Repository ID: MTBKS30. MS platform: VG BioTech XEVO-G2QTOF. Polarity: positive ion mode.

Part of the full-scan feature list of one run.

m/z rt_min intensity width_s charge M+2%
567.227 6.14 6.1e2 1 - -
201.164 6.14 6.0e2 3 - -
283.169 6.14 7.5e2 3 - -
469.256 6.15 5.7e2 2 - -
203.180 6.15 7.1e2 4 - -
469.251 6.15 5.9e2 1 1 -
451.242 6.16 6.1e2 2 - -
567.214 6.16 5.0e2 2 - -
707.364 6.16 4.9e2 1 - -
442.303 6.17 7.8e2 3 - -
549.198 6.17 5.5e2 1 - -
568.230 6.18 6.5e2 4 - -
405.278 6.18 4.8e2 2 - -
459.310 6.18 6.3e2 1 - -
443.306 6.18 4.7e2 1 - -
549.216 6.19 1.6e3 3 1 -
397.133 6.19 5.1e2 3 - -
226.180 6.19 1.1e3 2 1 -
423.289 6.19 8.4e2 3 - -
459.311 6.19 5.1e2 2 - -
407.291 6.20 6.6e2 1 - -
570.244 6.20 5.3e2 3 - -
441.305 6.20 1.0e3 1 - -
549.273 6.20 9.5e2 2 - -
301.216 6.20 1.6e3 3 - -
287.239 6.20 1.1e3 1 1 -
443.316 6.21 1.2e3 3 - -
535.235 6.21 9.3e2 2 - -
425.307 6.21 9.1e2 3 - -
407.295 6.21 6.7e2 2 1 -
407.289 6.21 7.4e2 1 1 -
485.250 6.22 6.4e2 0 - -
425.304 6.22 9.7e2 3 - -
367.163 6.22 5.1e2 3 1 -
485.259 6.23 5.6e2 2 1 -
443.327 6.23 5.1e2 1 - -
437.268 6.23 6.1e2 4 - -
553.246 6.24 6.6e2 2 1 -
533.221 6.24 6.3e2 7 - -
553.237 6.24 8.2e2 2 - -
125.096 6.24 1.6e3 4 - -
288.243 6.24 4.7e2 3 - -
1057.510 6.26 1.2e3 2 1 -
1137.474 6.26 1.1e3 3 1 -
453.263 6.26 7.5e2 4 - -
435.253 6.26 1.3e3 4 1 29
1058.527 6.26 6.2e2 3 - -
1039.508 6.26 4.6e2 3 - -
365.138 6.27 4.7e2 3 - -
261.221 6.27 1.1e3 3 1 -
553.241 6.27 5.3e2 3 - -
123.080 6.28 1.2e3 4 - -
436.259 6.28 6.3e2 1 - -
535.283 6.28 5.6e2 0 - -
269.226 6.28 1.4e3 13 1 -
707.355 6.28 7.8e2 1 - -
158.959 6.28 8.3e2 1 - -
329.245 6.29 5.6e2 1 - -
505.195 6.29 6.7e2 1 - -
329.250 6.29 8.3e2 1 1 -
311.238 6.29 9.8e2 1 - -
363.126 6.29 6.8e2 3 - -
411.325 6.29 5.2e2 1 - -
243.209 6.29 4.7e2 1 - -
549.217 6.30 1.1e3 3 - -
329.246 6.30 6.6e2 2 - -
411.330 6.30 5.8e2 1 - -
505.188 6.30 7.3e2 2 - -
535.237 6.31 8.8e2 1 - -
547.202 6.31 7.4e2 3 - -
311.232 6.31 5.5e2 1 - -
609.270 6.31 4.8e2 2 - -
423.289 6.32 5.0e2 3 - -
267.178 6.32 4.8e2 1 - -
269.224 6.33 7.3e2 1 - -
301.215 6.33 1.0e3 2 - -
287.240 6.33 6.1e2 1 - -
425.297 6.33 5.5e2 1 - -
549.209 6.34 7.5e2 1 - -
506.312 6.34 7.0e2 1 - -
269.228 6.34 5.2e2 3 - -
534.341 6.35 1.1e3 3 - -
471.274 6.35 1.1e3 4 - -
977.566 6.35 6.7e2 1 1 -
527.239 6.35 5.1e2 1 - -
267.175 6.36 1.0e3 5 - -
977.546 6.36 5.2e2 1 - -
613.297 6.37 5.1e2 3 1 -
433.235 6.38 6.0e2 1 - -
471.282 6.38 5.0e2 1 - -
532.329 6.39 6.6e2 1 1 -
525.227 6.40 7.4e2 2 - -
287.244 6.40 5.7e2 1 - -
505.301 6.40 6.1e2 3 - -
283.169 6.40 4.9e2 2 - -
532.322 6.40 8.7e2 3 1 -
469.257 6.41 1.3e3 2 1 -
433.236 6.41 9.1e2 1 - -
505.294 6.41 6.1e2 2 - -
433.243 6.42 6.7e2 2 - -
269.225 6.42 1.1e3 3 - -
533.220 6.43 4.7e2 3 - -
287.237 6.44 1.2e3 5 - -
110.020 6.44 5.4e2 2 - -
469.262 6.45 5.4e2 1 - -
423.287 6.45 4.9e2 1 - -
443.317 6.45 5.4e2 3 - -
158.961 6.46 9.3e2 26 - -
457.287 6.48 1.1e3 1 - -
440.287 6.48 1.5e3 3 - -
705.349 6.48 7.0e2 2 - -
609.264 6.48 5.0e2 2 - -
457.295 6.48 1.2e3 3 1 -
765.369 6.48 5.7e2 1 1 -
705.342 6.49 6.8e2 1 1 -
171.104 6.49 5.1e2 0 - -
705.352 6.50 4.7e2 2 - -
471.269 6.50 6.3e2 1 - -
443.315 6.50 4.8e2 3 - -
425.304 6.50 1.5e3 3 - -
417.245 6.51 4.8e2 1 - -
269.226 6.52 6.3e2 2 - -
426.307 6.52 5.7e2 2 - -
293.190 6.52 9.2e2 3 - -
267.174 6.52 1.1e3 2 1 -
311.200 6.52 6.1e2 1 - -
171.101 6.52 1.2e3 3 - -
471.273 6.53 9.9e2 2 - -
453.267 6.53 1.1e3 1 - -
311.205 6.53 6.5e2 1 - -
277.216 6.53 4.9e2 2 1 -
453.261 6.54 1.2e3 4 1 19
525.274 6.54 4.7e2 2 - -
269.227 6.55 6.0e2 1 - -
471.270 6.55 6.5e2 1 - -
425.299 6.55 5.7e2 1 - -
283.170 6.56 7.5e2 1 - -
471.276 6.56 6.3e2 1 - -
435.250 6.56 7.8e2 1 - -
287.237 6.60 5.2e2 3 - -
287.233 6.61 6.2e2 1 - -
527.191 6.63 1.4e3 3 1 -
259.204 6.63 5.8e2 2 - -
259.207 6.64 7.6e2 2 - -
453.263 6.64 6.1e2 2 - -
451.246 6.65 6.4e2 4 - -
551.224 6.66 5.7e2 1 - -
269.226 6.66 5.6e2 2 1 15
533.220 6.66 5.0e2 4 - -
435.256 6.67 4.6e2 1 - -
551.233 6.67 8.1e2 2 - -
269.229 6.67 5.8e2 1 - -
287.238 6.67 8.8e2 2 - -
269.226 6.69 7.9e2 1 - -
406.279 6.70 6.9e2 1 - -
788.340 6.70 4.9e2 1 - -
504.294 6.71 8.4e2 3 - -
1498.740 6.71 4.6e2 2 - -
768.404 6.71 4.7e2 4 - -
441.298 6.71 1.3e3 3 - -
794.430 6.71 5.6e2 2 - -
487.267 6.71 5.9e2 3 - -
767.404 6.72 1.6e3 3 1 8
441.302 6.72 1.1e3 2 1 -
788.342 6.72 7.3e2 2 1 -
273.222 6.72 7.2e2 3 - -
788.327 6.73 8.0e2 3 1 -
255.210 6.73 1.2e3 3 - -
767.393 6.75 4.8e2 2 - -
787.330 6.75 8.8e2 2 - -
265.160 6.78 8.6e2 3 - -
526.205 6.78 5.1e2 2 - -
485.253 6.78 8.2e2 3 1 -
203.180 6.78 6.8e2 3 - -
231.050 6.78 5.1e2 5 - -
127.039 6.78 4.6e2 2 - -
431.221 6.78 1.4e3 3 1 -
453.261 6.78 5.4e2 2 - -
525.209 6.79 1.6e3 3 1 -
283.170 6.79 1.1e3 4 1 -
437.268 6.79 5.1e2 1 - -
525.214 6.80 1.4e3 2 - -
469.267 6.80 9.6e2 1 1 -
265.158 6.80 7.1e2 2 - -
450.232 6.81 1.4e3 2 - -
470.255 6.81 5.2e2 3 - -
452.253 6.81 6.1e2 1 - -
502.285 6.81 4.8e2 1 1 -
269.189 6.82 1.4e3 4 - -
488.302 6.82 5.1e2 1 - -
431.217 6.82 6.0e2 2 - -
453.261 6.82 1.5e3 3 1 -
455.272 6.82 5.4e2 1 - -
433.237 6.82 8.8e2 3 - -
450.240 6.83 6.4e2 1 - -
490.320 6.83 5.4e2 2 1 -
490.313 6.83 6.8e2 2 - -
435.248 6.83 6.0e2 3 - -
435.253 6.83 5.3e2 2 1 -
423.291 6.84 6.5e2 1 - -
455.279 6.84 6.1e2 2 1 -
425.299 6.84 5.0e2 1 - -
751.381 6.85 9.0e2 1 - -
426.312 6.85 8.5e2 1 - -
471.268 6.86 4.6e2 1 - -
752.382 6.86 6.7e2 1 - -
434.243 6.86 8.7e2 1 - -
171.098 6.86 4.8e2 3 - -
255.210 6.86 4.7e2 3 - -
955.507 6.87 4.6e2 1 - -
407.294 6.87 8.6e2 1 - -
284.106 6.87 8.1e2 1 - -
692.361 6.87 5.1e2 1 - -
996.520 6.87 5.2e2 1 - -
1014.492 6.87 5.9e2 2 - -
995.487 6.87 4.8e2 1 - -
506.246 6.88 6.2e2 1 2 -
304.622 6.88 5.3e2 4 - -
267.132 6.88 5.9e2 3 - -
415.230 6.88 1.1e3 1 - -
516.229 6.88 9.0e2 3 - -
247.150 6.88 6.5e2 2 - -
1018.595 6.88 7.2e2 1 1 -
526.229 6.89 9.8e2 5 1 -
498.252 6.89 7.0e2 3 1 -
497.214 6.89 5.6e2 1 2 -
757.364 6.89 5.0e2 0 2 -
282.605 6.89 1.0e3 5 - -
956.503 6.89 6.1e2 2 - -
1238.644 6.89 5.9e2 2 - -
990.549 6.89 5.7e2 1 - -
749.874 6.89 5.4e2 3 - -
956.524 6.89 1.3e3 2 - -
415.225 6.89 1.3e3 3 - -
305.116 6.89 6.2e2 2 - -
514.232 6.89 5.1e2 3 2 -
992.997 6.89 4.6e2 1 1 -
1002.491 6.89 1.0e3 1 2 -
1237.641 6.89 7.0e2 1 - -
752.404 6.89 5.0e2 1 - -
937.489 6.90 1.1e3 1 - -
759.861 6.90 9.2e2 2 - -
281.154 6.90 6.1e2 2 - -
991.556 6.90 4.9e2 1 - -
937.525 6.90 1.2e3 1 1 -
498.755 6.90 8.0e2 1 - -
995.530 6.90 7.7e2 3 - -
996.514 6.90 6.9e2 2 - -
247.147 6.90 6.6e2 1 - -
749.373 6.90 5.3e2 3 1 -
173.095 6.90 9.5e2 3 - -
514.225 6.90 7.2e2 1 - -
985.019 6.90 5.0e2 1 1 -
124.083 6.90 4.8e2 3 - -
1001.989 6.90 1.3e3 3 1 -
506.243 6.90 9.1e2 1 - -
957.527 6.90 5.3e2 1 - -
530.313 6.90 4.9e2 2 - -
515.229 6.90 1.4e3 3 2 -
266.163 6.90 1.2e3 4 - -
533.329 6.90 1.2e3 5 - -
1018.579 6.90 8.5e2 1 - -
1002.473 6.90 7.7e2 1 - -
757.855 6.90 7.6e2 1 - -
171.081 6.90 6.6e2 3 - -
741.384 6.90 4.7e2 3 2 -
758.864 6.90 1.3e3 3 2 -
1001.491 6.91 1.1e3 3 - -
939.517 6.91 5.9e2 2 - -
304.119 6.91 1.1e3 4 - -
526.234 6.91 9.4e2 1 - -
497.221 6.91 5.0e2 2 - -
266.631 6.91 1.3e3 4 - -
757.359 6.91 8.4e2 2 2 -
1018.595 6.91 7.5e2 0 - -
274.620 6.91 5.7e2 5 - -
305.118 6.91 4.8e2 2 - -
760.360 6.91 4.7e2 3 1 -
505.299 6.91 1.2e3 4 - -
1002.484 6.92 8.4e2 1 - -
284.103 6.92 7.1e2 1 - -
284.605 6.92 9.5e2 5 - -
506.235 6.92 9.4e2 1 - -
955.504 6.92 8.7e2 1 - -
1002.974 6.92 4.9e2 1 - -
976.533 6.92 1.4e3 1 - -
283.625 6.92 7.1e2 1 - -
1002.499 6.93 5.4e2 1 - -
995.532 6.93 6.5e2 2 - -
247.148 6.93 5.0e2 1 - -
758.377 6.93 4.9e2 1 1 -
199.134 6.93 4.9e2 3 - -
995.507 6.93 1.0e3 3 - -
506.737 6.93 4.7e2 1 - -
181.122 6.93 9.8e2 3 - -
112.019 6.94 7.9e2 1 - -
425.307 6.94 5.6e2 1 - -
228.196 6.94 5.3e2 7 - -
434.235 6.94 4.9e2 1 - -
452.251 6.95 5.1e2 1 - -
267.171 6.95 4.8e2 1 - -
1012.474 6.95 7.2e2 1 - -
975.545 6.96 7.0e2 1 - -
158.154 6.96 9.4e2 2 - -
974.547 6.97 1.1e3 1 - -
448.211 6.97 4.9e2 1 - -
184.984 6.97 4.7e2 1 - -
675.269 6.97 8.7e2 2 1 39
423.286 6.97 4.9e2 1 - -
465.230 6.98 6.4e2 2 - -
453.263 6.98 4.9e2 1 - -
470.258 6.99 4.9e2 1 - -
471.277 6.99 5.2e2 1 - -
451.242 7.00 5.0e2 1 1 -
471.273 7.00 7.1e2 0 - -
453.265 7.00 6.1e2 1 - -
509.230 7.01 8.1e2 1 1 -
268.180 7.01 5.8e2 1 - -
516.334 7.01 7.3e2 1 - -
453.261 7.01 5.5e2 2 1 -
435.253 7.02 9.1e2 3 - -
516.345 7.02 6.1e2 1 - -
469.260 7.03 6.9e2 1 - -
471.269 7.03 4.9e2 1 - -
516.334 7.04 5.3e2 2 - -
110.020 7.05 5.2e2 2 - -
158.961 7.05 7.9e2 8 - -
184.985 7.05 4.7e2 4 - -
267.172 7.05 9.0e2 1 - -
453.266 7.11 6.9e2 1 1 -
311.202 7.12 7.3e2 2 - -
268.182 7.12 5.3e2 1 - -
435.254 7.13 1.3e3 3 1 -
169.086 7.13 1.3e3 4 - -
527.239 7.13 7.5e2 2 - -
485.255 7.14 4.7e2 1 - -
506.312 7.16 6.6e2 3 - -
534.347 7.16 5.5e2 2 1 -
454.263 7.17 5.9e2 2 1 -
301.183 7.17 5.0e2 1 - -
283.171 7.17 9.1e2 2 - -
301.179 7.17 5.5e2 2 - -
171.101 7.18 6.9e2 3 - -
283.171 7.19 6.3e2 1 1 -
508.219 7.22 5.3e2 1 - -
954.532 7.22 7.0e2 2 1 -
487.282 7.26 5.2e2 2 - -
437.268 7.26 1.3e3 2 - -
267.178 7.27 5.2e2 2 - -
158.961 7.32 8.5e2 22 - -
184.985 7.34 5.0e2 3 - -
499.235 7.35 6.2e2 3 - -
284.613 7.38 6.6e2 3 2 -
527.240 7.38 7.0e2 3 - -
453.263 7.38 1.5e3 3 - -
293.188 7.38 1.2e3 2 - -
534.341 7.38 5.9e2 3 - -
265.159 7.39 4.9e2 1 - -
312.203 7.39 5.4e2 2 - -
293.190 7.39 1.4e3 2 - -
471.275 7.39 7.3e2 3 - -
294.191 7.39 5.0e2 1 - -
150.023 7.41 5.7e2 1 - -
436.266 7.42 4.7e2 1 - -
245.080 7.43 9.0e2 1 - -
293.189 7.43 5.2e2 1 - -
261.051 7.44 7.8e2 4 - -
150.026 7.44 1.5e3 4 - -
261.053 7.44 8.0e2 1 - -
223.096 7.45 1.0e3 3 - -
245.077 7.45 7.4e2 3 - -
261.054 7.47 5.4e2 1 - -
158.961 7.52 6.6e2 2 - -
316.283 7.55 6.1e2 2 - -
497.270 7.56 9.5e2 1 - -
209.060 7.62 7.7e2 3 - -
436.253 7.64 5.0e2 1 - -
184.985 7.64 6.0e2 4 - -
435.259 7.65 1.3e3 1 - -
509.226 7.65 7.5e2 1 - -
516.329 7.66 7.9e2 1 - -
436.257 7.66 7.1e2 1 - -
509.232 7.66 9.1e2 2 1 -
488.301 7.68 1.3e3 2 1 -
509.224 7.70 5.8e2 2 - -
435.254 7.72 5.4e2 1 - -
511.194 7.72 9.7e2 2 1 -
267.175 7.73 6.0e2 1 - -
434.237 7.76 4.8e2 1 - -
469.257 7.77 6.0e2 3 - -
452.251 7.78 9.7e2 3 1 -
433.238 7.78 8.4e2 4 1 -
452.243 7.78 5.5e2 1 - -
433.230 7.79 5.7e2 2 - -
318.304 7.85 4.6e2 0 - -
318.297 7.87 5.2e2 1 - -
139.990 7.92 4.6e2 1 - -
267.173 7.93 5.0e2 1 - -
184.985 7.94 6.3e2 1 - -
488.300 7.94 1.3e3 3 - -
